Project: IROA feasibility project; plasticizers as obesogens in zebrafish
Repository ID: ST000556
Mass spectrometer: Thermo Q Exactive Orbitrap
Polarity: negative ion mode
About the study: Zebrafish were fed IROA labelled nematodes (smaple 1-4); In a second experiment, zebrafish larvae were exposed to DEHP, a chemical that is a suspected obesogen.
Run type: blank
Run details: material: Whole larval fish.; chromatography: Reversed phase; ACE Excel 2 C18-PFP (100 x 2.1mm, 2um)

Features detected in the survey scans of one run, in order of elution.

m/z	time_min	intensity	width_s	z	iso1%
228.994	8.73	3.5e4	24	-	-
90.998	8.73	2.3e4	12	-	-
293.079	8.74	4.7e4	2	1	13
257.104	8.74	4.7e4	2	1	15
239.092	8.74	4.5e4	2	1	17
372.902	8.74	2.4e4	87	-	-
176.952	8.74	2.2e4	89	-	-
273.098	8.74	2.1e4	2	-	-
217.108	8.74	5.0e4	3	1	14
127.077	8.75	3.3e4	4	-	-
261.135	8.75	3.0e4	2	1	17
239.054	8.75	3.9e4	5	-	-
287.114	8.75	1.9e4	5	-	-
85.004	8.75	1.6e5	5	-	-
187.097	8.75	3.0e4	11	-	-
229.107	8.75	2.5e4	2	-	-
333.154	8.75	2.1e4	3	1	11
481.265	8.77	2.0e4	2	1	16
317.161	8.77	2.9e4	3	-	-
198.894	8.77	1.8e4	15	-	-
274.070	8.78	2.4e4	2	1	10
88.003	8.78	9.7e4	3	-	-
130.965	8.79	1.8e4	88	-	-
157.087	8.79	3.8e4	17	1	8
92.025	8.79	3.5e4	2	-	-
457.230	8.79	3.2e4	2	1	29
465.245	8.79	2.7e4	2	-	-
227.093	8.79	2.3e4	3	-	-
231.932	8.82	2.2e4	88	-	-
481.265	8.82	1.7e4	2	-	-
387.203	8.83	3.1e4	3	1	19
317.196	8.83	1.7e4	2	1	15
175.959	8.83	9.8e4	89	-	-
304.914	8.83	7.4e4	88	-	-
347.134	8.83	2.2e4	2	-	-
305.161	8.84	4.1e4	2	1	22
185.082	8.84	2.8e4	3	-	-
180.900	8.84	1.9e4	88	-	-
267.087	8.84	1.9e4	2	-	-
155.071	8.85	4.2e4	3	-	-
292.030	8.85	2.4e4	2	-	-
113.061	8.85	1.9e4	4	-	-
294.028	8.85	1.9e4	2	-	-
289.165	8.85	1.7e4	3	-	-
198.086	8.85	1.3e5	2	-	-
213.114	8.85	2.1e4	3	-	-
228.098	8.85	1.7e4	2	-	-
199.043	8.86	3.2e4	3	-	-
88.003	8.87	9.0e4	3	-	-
201.077	8.87	9.5e4	3	1	14
537.281	8.87	1.7e4	2	-	-
200.128	8.88	5.6e4	2	1	15
529.262	8.88	1.7e4	2	1	37
201.114	8.88	3.8e4	3	-	-
317.196	8.88	2.3e4	3	-	-
259.118	8.89	2.1e4	3	-	-
271.118	8.89	2.2e4	4	-	-
261.135	8.90	1.5e5	2	1	15
317.124	8.90	2.7e4	3	1	17
329.122	8.90	1.8e4	3	-	-
307.094	8.90	1.7e4	2	1	17
135.045	8.90	2.1e4	4	-	-
445.227	8.91	1.4e5	2	1	20
453.246	8.91	1.3e5	2	-	-
88.003	8.91	7.6e4	3	-	-
437.211	8.91	3.2e4	2	1	42
215.093	8.91	2.5e4	3	-	-
452.242	8.91	2.5e4	2	-	-
467.211	8.91	2.1e4	2	-	-
231.124	8.91	2.9e4	4	-	-
475.229	8.91	2.1e4	2	-	-
321.155	8.91	2.1e4	3	-	-
162.019	8.92	9.7e4	2	1	8
92.025	8.92	4.4e4	8	-	-
319.139	8.92	1.9e4	3	-	-
292.031	8.92	1.8e4	2	-	-
294.029	8.92	1.7e4	2	-	-
199.025	8.92	3.8e4	2	2	25
353.138	8.93	1.7e4	3	-	-
317.161	8.93	7.6e4	3	1	17
88.003	8.93	7.4e4	5	-	-
179.035	8.93	2.0e4	3	-	-
315.146	8.94	1.9e4	7	-	-
287.114	8.94	1.8e4	3	-	-
243.946	8.94	1.8e4	88	-	-
361.224	8.94	5.9e4	3	1	22
128.959	8.94	2.2e4	88	-	-
197.082	8.95	2.2e4	3	-	-
92.025	8.96	3.7e4	2	-	-
232.915	8.97	3.6e4	87	-	-
151.040	8.98	3.6e4	9	-	-
259.118	8.98	1.8e4	4	-	-
92.025	8.99	4.4e4	3	1	4
176.960	9.00	4.1e4	89	-	-
273.134	9.00	2.4e4	5	1	8
229.107	9.01	4.4e4	3	1	6
345.154	9.01	2.2e4	3	1	13
158.979	9.01	1.0e5	89	-	-
88.003	9.01	7.4e4	3	-	-
199.097	9.01	4.5e4	2	1	12
